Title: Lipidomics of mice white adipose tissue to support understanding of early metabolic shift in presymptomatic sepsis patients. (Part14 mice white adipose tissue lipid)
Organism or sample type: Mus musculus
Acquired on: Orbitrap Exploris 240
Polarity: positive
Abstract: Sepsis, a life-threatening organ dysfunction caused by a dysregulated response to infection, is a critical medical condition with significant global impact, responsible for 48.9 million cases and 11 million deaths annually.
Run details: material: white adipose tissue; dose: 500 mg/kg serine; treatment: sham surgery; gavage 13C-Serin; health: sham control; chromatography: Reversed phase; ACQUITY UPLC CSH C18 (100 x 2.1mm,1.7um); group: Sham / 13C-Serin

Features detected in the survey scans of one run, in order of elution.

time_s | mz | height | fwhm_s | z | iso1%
604 | 1199.876 | 7.7e5 | 8 | 1 | 82
604 | 1262.848 | 6.6e5 | 5 | 2 | 146
604 | 855.573 | 5.4e5 | 8 | - | -
604 | 943.565 | 4.8e5 | 12 | - | -
604 | 874.571 | 3.7e5 | 12 | - | -
605 | 826.558 | 2.1e6 | 10 | 1 | 41
605 | 945.577 | 1.4e6 | 10 | 1 | 49
605 | 1206.856 | 9.1e5 | 6 | - | -
605 | 1232.364 | 9.0e5 | 4 | 2 | 112
605 | 877.575 | 7.8e5 | 12 | - | -
605 | 1233.870 | 6.7e5 | 9 | - | -
606 | 870.552 | 2.5e6 | 11 | 1 | 61
606 | 203.086 | 1.7e6 | 10 | - | -
606 | 1190.388 | 1.6e6 | 7 | 2 | 186
606 | 412.778 | 1.4e6 | 12 | - | -
606 | 1224.376 | 1.3e6 | 8 | 2 | 149
606 | 1013.563 | 8.6e5 | 11 | 1 | 61
606 | 1226.380 | 6.0e5 | 9 | - | -
606 | 906.547 | 5.7e5 | 11 | - | -
606 | 758.571 | 5.5e5 | 14 | - | -
606 | 1200.378 | 5.3e5 | 8 | 2 | 120
606 | 227.451 | 4.4e5 | 12 | - | -
606 | 843.588 | 6.7e5 | 10 | - | -
606 | 893.558 | 5.7e5 | 14 | - | -
606 | 810.085 | 4.7e5 | 10 | - | -
606 | 1003.530 | 4.5e5 | 13 | - | -
607 | 988.236 | 3.4e6 | 10 | 1 | 41
607 | 844.652 | 8.8e5 | 14 | - | -
607 | 840.069 | 8.2e5 | 10 | 2 | 72
607 | 564.534 | 8.2e5 | 10 | - | -
607 | 1233.366 | 8.0e5 | 8 | - | -
608 | 1199.376 | 1.7e6 | 8 | - | -
608 | 859.691 | 1.2e6 | 10 | 1 | 60
608 | 967.212 | 7.7e5 | 8 | 1 | 71
608 | 854.576 | 5.6e5 | 10 | - | -
608 | 1202.882 | 5.0e5 | 8 | - | -
608 | 787.680 | 2.1e6 | 11 | - | -
608 | 845.652 | 9.1e5 | 14 | 1 | 61
608 | 938.539 | 7.8e5 | 15 | - | -
608 | 894.566 | 3.5e5 | 4 | - | -
609 | 991.191 | 5.3e5 | 7 | - | -
610 | 1012.267 | 2.4e6 | 7 | 1 | 83
610 | 1040.301 | 1.1e6 | 13 | - | -
610 | 1027.285 | 8.8e5 | 8 | - | -
610 | 1006.166 | 8.1e5 | 12 | 1 | 100
610 | 1005.168 | 7.7e5 | 12 | - | -
610 | 1029.283 | 6.7e5 | 8 | - | -
610 | 1016.266 | 6.5e5 | 7 | - | -
610 | 809.657 | 5.0e5 | 16 | - | -
610 | 1041.300 | 1.3e6 | 8 | 1 | 80
610 | 1044.302 | 4.8e5 | 3 | - | -
611 | 1399.073 | 2.1e6 | 5 | 1 | 86
611 | 990.235 | 6.0e5 | 8 | - | -
612 | 658.540 | 4.4e6 | 9 | 1 | 45
612 | 834.598 | 1.4e6 | 7 | 1 | 53
612 | 1026.282 | 1.0e6 | 10 | - | -
612 | 1028.286 | 9.1e5 | 11 | - | -
612 | 686.572 | 9.1e5 | 7 | 1 | 42
612 | 371.241 | 3.9e5 | 10 | - | -
613 | 1203.971 | 4.5e6 | 8 | 1 | 82
613 | 663.496 | 2.2e6 | 7 | 1 | 38
613 | 591.499 | 1.9e6 | 8 | 1 | 40
613 | 679.471 | 1.5e6 | 7 | - | -
613 | 337.274 | 9.9e5 | 10 | 1 | 28
613 | 311.258 | 9.7e5 | 8 | 1 | 18
613 | 927.269 | 5.4e5 | 9 | - | -
613 | 700.588 | 4.1e5 | 5 | - | -
614 | 573.488 | 2.1e6 | 8 | 1 | 41
614 | 1015.268 | 1.2e6 | 10 | - | -
614 | 634.540 | 5.5e5 | 7 | 1 | 59
614 | 622.541 | 3.3e5 | 8 | 1 | 53
614 | 587.465 | 3.3e5 | 7 | - | -
615 | 608.589 | 3.5e5 | 7 | - | -
615 | 650.572 | 3.8e6 | 8 | 1 | 43
616 | 1100.266 | 3.1e6 | 8 | 1 | 102
616 | 728.230 | 1.1e6 | 10 | 1 | 66
616 | 1086.250 | 6.5e5 | 9 | 1 | 109
616 | 664.587 | 6.4e5 | 8 | 1 | 61
616 | 675.451 | 5.0e5 | 10 | 1 | 52
618 | 1073.235 | 1.8e6 | 9 | 1 | 81
618 | 1072.234 | 1.6e6 | 8 | - | -
619 | 1089.248 | 3.4e5 | 9 | - | -
619 | 816.300 | 3.5e5 | 7 | - | -
621 | 1105.172 | 1.5e6 | 12 | - | -
621 | 1160.232 | 9.1e5 | 11 | - | -
621 | 300.145 | 4.3e5 | 18 | - | -
622 | 802.284 | 1.8e6 | 8 | 1 | 79
622 | 848.234 | 8.7e5 | 5 | - | -
622 | 954.281 | 6.9e5 | 8 | 1 | 94
622 | 1133.200 | 5.6e5 | 5 | 1 | 103
622 | 1132.202 | 3.7e5 | 7 | - | -
623 | 876.267 | 3.9e6 | 9 | 1 | 79
623 | 745.622 | 3.1e6 | 12 | 1 | 45
623 | 718.574 | 2.3e6 | 10 | 1 | 50
623 | 1106.170 | 1.6e6 | 10 | - | -
623 | 1104.171 | 1.4e6 | 9 | - | -
623 | 983.315 | 1.2e6 | 8 | 1 | 68
623 | 982.312 | 1.2e6 | 10 | - | -
623 | 927.250 | 1.2e6 | 12 | - | -
623 | 760.237 | 9.4e5 | 18 | - | -
